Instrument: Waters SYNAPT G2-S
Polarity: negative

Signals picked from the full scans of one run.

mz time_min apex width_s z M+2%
183.069 5.04 1.6e2 1 - -
232.976 5.04 1.6e2 2 - -
116.975 5.04 1.6e2 2 - -
223.029 5.07 1.8e2 6 - -
59.016 5.07 1.6e2 4 - -
201.026 5.08 1.3e2 3 - -
183.067 5.08 7.2e1 4 - -
284.266 5.13 1.6e2 2 - -
183.066 5.22 1.6e2 2 - -
232.926 5.23 1.7e2 1 - -
116.975 5.23 1.6e2 1 - -
284.266 5.23 1.4e2 2 - -
154.951 5.26 1.7e2 2 - -
218.006 5.27 1.5e2 2 - -
232.978 5.27 1.5e2 2 - -
232.974 5.29 8.5e1 4 - -
116.975 5.34 1.0e2 1 - -
232.978 5.35 9.7e1 2 - -
208.934 5.35 1.5e2 1 - -
183.067 5.36 1.5e2 2 - -
255.236 5.37 1.0e2 2 - -
232.976 5.40 1.3e2 1 - -
218.008 5.40 1.4e2 4 - -
59.017 5.41 1.6e2 1 - -
223.029 5.44 1.3e2 2 - -
196.996 5.44 9.4e1 1 - -
116.976 5.45 1.2e2 1 - -
255.236 5.45 1.8e2 2 - -
201.026 5.46 1.3e2 3 - -
232.976 5.49 1.7e2 9 - -
82.957 5.54 1.7e2 5 - -
154.951 5.54 1.2e2 3 - -
223.029 5.55 1.2e2 5 - -
84.954 5.55 7.4e1 1 - -
284.267 5.60 1.6e2 2 - -
232.924 5.61 1.7e2 2 - -
82.957 5.63 1.7e2 1 - -
59.016 5.63 1.3e2 4 - -
223.030 5.63 1.7e2 2 - -
183.067 5.71 1.5e2 2 - -
218.007 5.71 1.3e2 1 - -
232.926 5.73 1.4e2 2 - -
223.028 5.77 1.3e2 4 - -
172.960 5.79 1.6e2 2 - -
232.925 5.80 1.3e2 2 - -
92.930 5.82 1.0e2 2 - -
284.266 5.82 1.3e2 3 - -
223.028 5.82 1.2e2 4 - -
218.007 5.83 1.5e2 4 - -
116.976 5.87 1.4e2 2 - -
232.926 5.88 1.7e2 1 - -
173.016 5.91 1.0e2 3 - -
232.927 5.91 6.8e1 1 - -
223.029 5.91 1.1e2 1 - -
183.068 5.92 8.4e1 3 - -
201.026 5.94 1.1e2 3 - -
116.975 5.95 1.3e2 3 - -
178.052 5.96 1.0e2 3 - -
208.936 5.98 1.4e2 3 - -
183.067 6.01 1.2e2 5 - -
232.975 6.04 1.6e2 4 - -
284.265 6.05 1.4e2 1 - -
223.028 6.07 1.5e2 2 - -
232.972 6.07 1.4e2 2 - -
284.264 6.08 1.1e2 2 - -
59.016 6.09 1.1e2 2 - -
116.975 6.10 1.6e2 6 - -
59.016 6.16 1.1e2 3 - -
218.005 6.17 1.8e2 2 - -
116.975 6.17 1.1e2 6 - -
201.024 6.17 9.7e1 1 - -
232.975 6.20 1.5e2 4 - -
232.924 6.25 1.7e2 5 - -
183.067 6.29 1.3e2 3 - -
208.935 6.30 1.2e2 3 - -
92.931 6.33 8.1e1 2 - -
173.014 6.35 1.1e2 1 - -
116.975 6.37 1.2e2 3 - -
183.068 6.38 1.4e2 3 - -
178.052 6.40 9.6e1 3 - -
201.027 6.43 1.3e2 4 - -
116.974 6.46 1.8e2 3 - -
173.014 6.47 1.1e2 1 - -
232.977 6.49 1.8e2 1 - -
201.027 6.49 1.1e2 4 - -
232.925 6.50 1.5e2 2 - -
82.957 6.50 1.2e2 2 - -
169.001 6.51 7.2e1 1 - -
59.017 6.52 1.7e2 3 - -
116.975 6.54 9.8e1 1 - -
232.923 6.56 1.0e2 2 - -
82.957 6.57 1.6e2 2 - -
59.018 6.57 1.0e2 2 - -
218.010 6.62 1.4e2 3 - -
223.030 6.66 1.5e2 2 - -
172.961 6.66 1.3e2 3 - -
116.976 6.68 1.5e2 5 - -
201.028 6.69 1.3e2 3 - -
183.068 6.69 7.1e1 3 - -
218.007 6.70 1.1e2 3 - -
